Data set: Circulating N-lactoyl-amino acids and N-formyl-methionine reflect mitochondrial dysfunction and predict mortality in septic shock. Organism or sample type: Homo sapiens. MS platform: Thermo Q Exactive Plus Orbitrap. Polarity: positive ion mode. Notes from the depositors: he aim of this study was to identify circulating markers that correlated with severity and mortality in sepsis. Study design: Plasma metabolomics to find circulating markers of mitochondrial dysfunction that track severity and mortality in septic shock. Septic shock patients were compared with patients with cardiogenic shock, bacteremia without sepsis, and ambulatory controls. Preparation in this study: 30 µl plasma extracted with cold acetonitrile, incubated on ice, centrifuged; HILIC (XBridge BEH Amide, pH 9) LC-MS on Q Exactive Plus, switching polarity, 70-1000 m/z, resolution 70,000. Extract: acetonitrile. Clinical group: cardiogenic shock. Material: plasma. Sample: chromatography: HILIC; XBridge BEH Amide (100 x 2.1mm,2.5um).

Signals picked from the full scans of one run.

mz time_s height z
87.044 132 5.5e4 -
464.313 132 5.4e4 -
140.011 132 5.1e4 -
88.112 132 4.0e4 -
141.018 132 3.8e4 -
71.073 132 3.8e4 -
328.248 133 1.2e6 1
569.342 133 5.7e5 -
130.159 133 4.6e5 1
570.356 133 3.1e5 -
125.000 133 2.6e5 -
496.291 133 2.6e5 -
345.283 133 2.5e5 -
658.286 133 2.2e5 1
166.086 133 2.2e5 -
527.379 133 1.7e5 -
128.071 133 1.2e5 -
509.344 133 1.1e5 -
123.092 133 9.6e4 -
167.074 133 8.5e4 -
334.148 133 8.4e4 -
202.144 133 8.0e4 -
496.716 133 7.6e4 -
329.005 133 6.2e4 -
143.082 133 5.6e4 -
997.623 133 5.5e4 -
178.035 133 5.2e4 -
154.063 134 2.9e5 -
83.060 134 2.0e5 -
164.074 134 1.2e5 -
348.193 134 8.1e4 -
217.107 134 5.3e4 -
994.680 134 5.3e4 -
342.253 134 4.8e4 -
598.267 134 4.3e4 -
563.330 134 4.2e4 -
438.297 135 1.2e5 -
130.083 135 6.5e4 -
131.090 135 6.2e4 -
492.308 135 6.0e4 -
82.053 135 5.7e4 -
410.290 135 5.6e4 -
124.334 135 4.8e4 -
307.202 135 4.4e4 -
496.302 137 8.4e5 1
499.348 137 6.3e5 -
104.107 137 3.9e5 -
508.340 137 3.5e5 -
580.409 137 2.9e5 -
170.100 137 2.3e5 -
154.072 137 8.8e4 -
212.164 137 8.6e4 -
495.973 137 8.0e4 -
416.337 137 7.9e4 -
470.315 137 7.7e4 -
442.352 137 6.7e4 -
153.003 137 6.3e4 -
561.315 137 5.6e4 -
973.625 137 5.6e4 -
519.945 137 4.6e4 -
777.693 137 4.5e4 -
386.168 137 4.4e4 -
295.122 137 4.4e4 -
603.395 137 3.8e4 -
137.132 137 3.7e4 -
213.148 137 3.7e4 -
162.076 137 3.7e4 -
416.352 138 9.3e4 -
85.028 138 8.2e4 -
112.076 138 6.0e4 -
89.071 138 3.8e4 -
130.086 139 7.6e5 -
578.392 139 6.2e5 1
177.066 139 5.3e5 1
527.296 139 2.6e5 -
520.308 139 2.3e5 -
510.393 139 2.2e5 1
86.096 139 2.0e5 -
127.087 139 1.5e5 -
251.128 139 1.1e5 -
520.287 139 9.3e4 -
414.321 139 8.8e4 -
521.302 139 8.2e4 -
124.076 139 6.6e4 -
777.986 139 5.4e4 -
178.086 139 4.2e4 -
330.255 139 3.8e4 -
99.092 139 3.7e4 -
991.672 140 9.6e5 1
183.113 140 8.3e5 1
558.295 140 3.7e5 1
598.290 140 1.4e5 -
412.305 140 1.3e5 -
989.655 140 8.9e4 1
241.093 140 7.5e4 -
162.055 140 5.7e4 -
418.322 140 4.5e4 -
998.628 140 4.0e4 -
389.309 140 3.9e4 -
116.071 141 1.1e6 1
154.050 141 1.1e6 1
151.061 141 2.1e5 -
108.044 141 1.4e5 -
223.105 141 5.9e4 -
87.055 141 4.5e4 -
174.185 141 3.9e4 -
526.292 143 8.6e5 -
218.150 143 2.3e5 -
259.176 143 1.9e5 -
119.086 143 8.7e4 -
230.175 143 7.9e4 -
317.149 143 6.9e4 -
765.986 143 5.5e4 2
552.377 143 5.5e4 -
540.305 143 5.4e4 -
339.134 143 5.1e4 -
385.278 143 4.8e4 -
452.277 143 4.3e4 -
164.143 143 4.1e4 -
279.102 143 3.7e4 -
101.035 143 3.6e4 -
534.295 144 1.1e6 1
482.360 144 1.0e6 1
454.293 144 8.5e5 1
540.365 144 2.3e5 1
388.306 144 1.7e5 -
191.022 144 1.3e5 -
574.317 144 8.7e4 1
168.113 144 7.2e4 -
548.275 144 6.3e4 -
148.097 144 6.1e4 -
102.055 144 5.8e4 -
538.350 144 5.7e4 -
253.143 144 4.5e4 -
615.244 144 4.4e4 -
603.298 144 3.9e4 -
480.309 145 9.3e5 1
317.251 145 7.9e5 1
516.306 145 1.9e5 1
504.308 145 1.8e5 1
104.992 145 1.6e5 -
524.275 145 1.4e5 1
134.081 145 1.3e5 -
251.077 145 1.1e5 -
279.170 145 1.1e5 -
448.306 145 8.1e4 -
106.086 145 7.6e4 -
137.046 145 7.3e4 -
532.281 145 5.8e4 -
235.173 145 5.8e4 -
147.076 145 5.4e4 -
157.097 145 5.4e4 -
194.081 145 5.3e4 -
408.179 145 5.0e4 -
276.199 145 4.4e4 -
338.232 146 4.4e5 1
386.290 146 3.4e5 1
129.066 146 1.9e5 -
384.274 146 1.7e5 -
182.079 146 1.3e5 -
274.183 146 1.2e5 -
168.066 146 1.1e5 -
303.236 146 1.1e5 -
504.342 146 6.5e4 -
112.051 146 5.6e4 -
95.024 146 5.3e4 -
967.636 146 5.2e4 -
319.129 146 4.8e4 -
238.107 146 4.3e4 -
477.280 146 4.1e4 -
500.275 148 2.9e5 1
145.097 148 1.4e5 -
109.032 148 1.2e5 -
490.291 148 1.1e5 1
336.216 148 9.8e4 1
150.055 148 6.6e4 -
155.118 148 3.9e4 -
522.257 148 3.7e4 -
155.154 149 7.8e4 -
129.102 149 6.5e4 -
476.276 150 1.3e5 -
314.225 150 8.5e4 -
516.249 150 4.7e4 -
302.233 151 6.4e5 -
96.044 151 1.5e5 -
167.079 153 2.6e5 -
172.040 154 9.2e5 -
102.066 156 4.2e5 1
312.217 158 1.1e6 1
533.325 158 3.9e5 1
113.071 158 1.1e5 -
330.227 158 9.3e4 -
234.043 158 9.2e4 -
188.014 158 8.8e4 -
498.288 158 6.7e4 1
550.290 158 5.8e4 -
480.278 158 5.0e4 1
90.037 158 4.8e4 -
191.017 158 4.8e4 -
560.262 158 4.6e4 -
